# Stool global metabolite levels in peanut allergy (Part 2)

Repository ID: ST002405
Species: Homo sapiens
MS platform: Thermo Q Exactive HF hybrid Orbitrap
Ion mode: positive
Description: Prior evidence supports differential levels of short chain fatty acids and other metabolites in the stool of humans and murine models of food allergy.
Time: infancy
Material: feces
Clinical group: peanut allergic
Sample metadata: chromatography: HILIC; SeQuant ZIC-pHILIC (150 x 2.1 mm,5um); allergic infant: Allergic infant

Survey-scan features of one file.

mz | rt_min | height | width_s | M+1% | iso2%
133.069 | 11.23 | 1.6e5 | 10 | - | -
332.154 | 11.23 | 1.5e5 | 23 | - | -
97.029 | 11.23 | 1.4e5 | 6 | - | -
264.040 | 11.26 | 1.0e6 | 11 | - | -
261.146 | 11.26 | 4.2e5 | 16 | - | -
236.183 | 11.26 | 2.3e5 | 31 | - | -
504.193 | 11.26 | 2.1e5 | 15 | - | -
337.109 | 11.26 | 1.7e5 | 26 | - | -
437.125 | 11.29 | 6.5e5 | 17 | 17 | -
114.092 | 11.29 | 4.6e5 | 21 | - | -
229.130 | 11.29 | 4.5e5 | 6 | - | -
295.098 | 11.29 | 3.4e5 | 11 | - | -
261.144 | 11.29 | 2.9e5 | 20 | - | -
270.119 | 11.29 | 2.3e5 | 14 | - | -
102.055 | 11.29 | 2.3e5 | 10 | - | -
464.191 | 11.29 | 2.2e5 | 17 | - | -
148.043 | 11.29 | 2.1e5 | 16 | - | -
250.091 | 11.29 | 2.0e5 | 16 | - | -
269.106 | 11.29 | 1.9e5 | 11 | - | -
381.189 | 11.29 | 1.9e5 | 13 | - | -
148.093 | 11.29 | 1.9e5 | 11 | - | -
282.119 | 11.29 | 1.7e5 | 11 | - | -
210.097 | 11.29 | 1.5e5 | 13 | - | -
322.147 | 11.29 | 1.5e5 | 26 | - | -
279.118 | 11.31 | 6.9e5 | 13 | - | -
88.040 | 11.31 | 6.6e5 | 12 | - | -
437.129 | 11.31 | 6.5e5 | 17 | 17 | -
400.144 | 11.31 | 4.4e5 | 13 | - | -
129.039 | 11.31 | 2.4e5 | 17 | - | -
381.186 | 11.31 | 2.1e5 | 20 | - | -
406.221 | 11.31 | 1.9e5 | 11 | - | -
150.065 | 11.31 | 1.4e5 | 8 | - | -
279.120 | 11.34 | 7.8e5 | 13 | - | -
295.094 | 11.34 | 2.8e5 | 12 | - | -
250.093 | 11.34 | 2.5e5 | 24 | - | -
158.118 | 11.34 | 1.7e5 | 16 | - | -
203.103 | 11.34 | 1.5e5 | 9 | - | -
88.076 | 11.34 | 1.5e5 | 56 | - | -
245.204 | 11.36 | 3.2e5 | 27 | - | -
324.131 | 11.36 | 2.6e5 | 41 | - | -
191.122 | 11.36 | 1.9e5 | 4 | - | -
144.066 | 11.36 | 1.8e5 | 10 | - | -
121.069 | 11.36 | 1.6e5 | 17 | - | -
148.028 | 11.36 | 1.5e5 | 10 | - | -
150.076 | 11.39 | 1.0e6 | 20 | - | -
274.141 | 11.39 | 5.1e5 | 18 | - | -
139.018 | 11.39 | 3.2e5 | 11 | - | -
210.098 | 11.39 | 1.9e5 | 21 | - | -
233.112 | 11.39 | 1.7e5 | 21 | - | -
290.133 | 11.39 | 1.5e5 | 24 | - | -
192.087 | 11.41 | 4.1e5 | 20 | - | -
274.138 | 11.41 | 4.1e5 | 21 | - | -
400.148 | 11.41 | 2.6e5 | 14 | - | -
116.071 | 11.41 | 2.5e5 | 36 | - | -
213.098 | 11.41 | 2.5e5 | 21 | - | -
368.123 | 11.41 | 2.2e5 | 17 | - | -
255.096 | 11.41 | 2.1e5 | 13 | - | -
384.152 | 11.41 | 2.1e5 | 11 | - | -
214.092 | 11.41 | 2.0e5 | 9 | - | -
157.050 | 11.41 | 1.7e5 | 13 | - | -
367.148 | 11.41 | 1.6e5 | 26 | - | -
345.137 | 11.44 | 6.1e5 | 19 | 13 | -
248.114 | 11.44 | 3.6e5 | 18 | - | -
288.073 | 11.44 | 3.5e5 | 23 | - | -
248.112 | 11.44 | 3.4e5 | 18 | - | -
219.098 | 11.44 | 3.1e5 | 14 | - | -
403.133 | 11.44 | 2.3e5 | 18 | 27 | -
84.081 | 11.44 | 2.1e5 | 12 | - | -
238.093 | 11.44 | 1.9e5 | 18 | - | -
214.072 | 11.44 | 1.8e5 | 12 | - | -
272.113 | 11.44 | 1.8e5 | 11 | - | -
302.136 | 11.44 | 1.8e5 | 21 | - | -
256.094 | 11.44 | 1.7e5 | 17 | - | -
290.136 | 11.44 | 1.5e5 | 14 | - | -
131.054 | 11.47 | 5.2e5 | 26 | - | -
169.059 | 11.47 | 3.5e5 | 15 | - | -
189.171 | 11.47 | 2.7e5 | 6 | - | -
214.071 | 11.47 | 2.7e5 | 14 | - | -
189.076 | 11.47 | 2.7e5 | 18 | - | -
233.114 | 11.47 | 2.6e5 | 15 | - | -
226.072 | 11.47 | 2.4e5 | 19 | - | -
238.091 | 11.47 | 1.8e5 | 15 | - | -
258.098 | 11.49 | 5.9e5 | 8 | - | -
114.092 | 11.49 | 5.0e5 | 28 | - | -
157.061 | 11.49 | 4.7e5 | 20 | - | -
362.167 | 11.49 | 4.6e5 | 21 | 21 | -
147.044 | 11.49 | 3.4e5 | 15 | - | -
204.087 | 11.49 | 3.3e5 | 9 | - | -
147.108 | 11.49 | 3.2e5 | 9 | - | -
74.061 | 11.49 | 3.1e5 | 20 | - | -
354.283 | 11.49 | 2.7e5 | 8 | - | -
176.092 | 11.49 | 2.5e5 | 14 | - | -
360.167 | 11.49 | 2.0e5 | 26 | - | -
160.097 | 11.49 | 1.9e5 | 13 | - | -
141.066 | 11.49 | 1.9e5 | 15 | - | -
101.072 | 11.49 | 1.8e5 | 13 | - | -
171.150 | 11.49 | 1.7e5 | 21 | - | -
354.287 | 11.49 | 1.5e5 | 15 | - | -
183.087 | 11.52 | 1.0e6 | 15 | - | -
345.141 | 11.52 | 5.5e5 | 15 | 14 | -
226.070 | 11.52 | 3.9e5 | 11 | - | -
84.081 | 11.52 | 3.8e5 | 10 | - | -
171.113 | 11.52 | 3.6e5 | 21 | - | -
203.175 | 11.52 | 3.2e5 | 33 | - | -
214.082 | 11.52 | 2.9e5 | 18 | - | -
148.073 | 11.52 | 2.7e5 | 11 | - | -
163.061 | 11.52 | 2.2e5 | 23 | - | -
552.188 | 11.52 | 2.1e5 | 20 | - | -
403.137 | 11.52 | 1.8e5 | 16 | 35 | -
367.152 | 11.52 | 1.4e5 | 14 | - | -
362.164 | 11.55 | 5.7e5 | 23 | 17 | -
308.135 | 11.55 | 5.3e5 | 24 | - | -
147.109 | 11.55 | 3.5e5 | 14 | - | -
288.075 | 11.55 | 3.2e5 | 49 | - | -
267.096 | 11.55 | 3.0e5 | 15 | - | -
267.099 | 11.55 | 2.7e5 | 18 | - | -
129.103 | 11.55 | 1.9e5 | 12 | - | -
130.087 | 11.55 | 1.7e5 | 12 | - | -
287.136 | 11.55 | 1.4e5 | 10 | - | -
90.092 | 11.57 | 4.6e5 | 14 | - | -
139.018 | 11.57 | 3.5e5 | 15 | - | -
360.152 | 11.57 | 2.4e5 | 23 | - | -
302.133 | 11.57 | 2.0e5 | 23 | - | -
358.132 | 11.57 | 1.8e5 | 20 | - | -
85.029 | 11.57 | 1.6e5 | 25 | - | -
466.162 | 11.57 | 1.5e5 | 29 | - | -
505.284 | 11.57 | 1.5e5 | 15 | - | -
449.198 | 11.57 | 1.5e5 | 13 | - | -
206.103 | 11.59 | 4.0e5 | 29 | - | -
337.144 | 11.59 | 2.9e5 | 15 | 38 | -
213.099 | 11.59 | 2.8e5 | 18 | - | -
202.071 | 11.59 | 1.8e5 | 21 | - | -
270.099 | 11.59 | 1.7e5 | 12 | - | -
210.098 | 11.59 | 1.7e5 | 15 | - | -
310.097 | 11.61 | 4.9e5 | 15 | - | -
337.141 | 11.61 | 2.8e5 | 15 | - | -
351.178 | 11.61 | 2.7e5 | 14 | - | -
360.163 | 11.61 | 2.4e5 | 21 | - | -
214.083 | 11.61 | 1.9e5 | 12 | - | -
552.194 | 11.61 | 1.8e5 | 18 | - | -
202.072 | 11.61 | 1.7e5 | 12 | - | -
437.193 | 11.61 | 1.5e5 | 10 | - | -
274.105 | 11.61 | 1.5e5 | 15 | - | -
148.095 | 11.66 | 6.7e5 | 6 | - | -
144.983 | 11.66 | 2.9e5 | 17 | - | -
454.192 | 11.66 | 1.7e5 | 12 | - | -
224.055 | 11.69 | 6.9e5 | 18 | 9 | -
171.077 | 11.69 | 6.3e5 | 27 | - | -
420.199 | 11.69 | 4.8e5 | 12 | 28 | -
348.130 | 11.69 | 4.8e5 | 17 | 21 | -
310.094 | 11.69 | 4.3e5 | 15 | - | -
351.174 | 11.69 | 3.3e5 | 11 | - | -
158.082 | 11.69 | 3.0e5 | 10 | - | -
147.995 | 11.69 | 2.6e5 | 8 | - | -
170.043 | 11.69 | 2.4e5 | 13 | - | -
85.048 | 11.69 | 2.3e5 | 17 | - | -
176.069 | 11.69 | 2.0e5 | 10 | - | -
407.168 | 11.69 | 1.7e5 | 20 | - | -
162.076 | 11.72 | 8.3e5 | 23 | - | -
420.195 | 11.72 | 7.5e5 | 15 | 18 | -
343.141 | 11.72 | 5.8e5 | 20 | - | -
310.115 | 11.72 | 5.0e5 | 15 | - | -
348.127 | 11.72 | 4.5e5 | 22 | - | -
280.104 | 11.72 | 3.3e5 | 12 | - | -
203.176 | 11.72 | 3.2e5 | 11 | - | -
115.087 | 11.72 | 2.8e5 | 7 | - | -
157.098 | 11.72 | 2.7e5 | 11 | - | -
206.045 | 11.72 | 2.5e5 | 15 | - | -
90.071 | 11.72 | 2.3e5 | 8 | - | -
73.028 | 11.72 | 2.3e5 | 14 | - | -
152.128 | 11.72 | 2.1e5 | 23 | - | -
280.102 | 11.72 | 2.1e5 | 20 | - | -
117.066 | 11.72 | 2.1e5 | 8 | - | -
420.150 | 11.72 | 2.0e5 | 11 | - | -
492.195 | 11.72 | 1.9e5 | 14 | - | -
245.113 | 11.72 | 1.6e5 | 7 | - | -
149.058 | 11.75 | 7.4e5 | 13 | - | -
203.139 | 11.75 | 5.1e5 | 16 | - | -
252.073 | 11.75 | 4.4e5 | 11 | - | -
263.101 | 11.75 | 3.9e5 | 16 | - | -
147.633 | 11.75 | 3.3e5 | 16 | - | -
73.029 | 11.75 | 2.8e5 | 16 | - | -
410.168 | 11.75 | 2.0e5 | 25 | - | -
148.126 | 11.75 | 1.9e5 | 8 | - | -
278.087 | 11.75 | 1.8e5 | 8 | - | -
148.489 | 11.75 | 1.5e5 | 16 | - | -
118.109 | 11.77 | 1.1e6 | 11 | - | -
72.045 | 11.77 | 4.1e5 | 11 | - | -
410.164 | 11.77 | 3.2e5 | 17 | - | -
222.081 | 11.77 | 3.0e5 | 8 | - | -
113.000 | 11.77 | 2.4e5 | 16 | - | -
263.181 | 11.77 | 2.3e5 | 11 | - | -
90.040 | 11.77 | 2.3e5 | 14 | - | -
81.054 | 11.77 | 1.8e5 | 11 | - | -
242.067 | 11.77 | 1.7e5 | 6 | - | -
147.667 | 11.77 | 1.6e5 | 9 | - | -
292.086 | 11.80 | 6.2e5 | 15 | - | -
292.083 | 11.80 | 5.8e5 | 13 | - | -
101.079 | 11.80 | 4.0e5 | 21 | - | -
579.187 | 11.80 | 2.6e5 | 14 | - | -
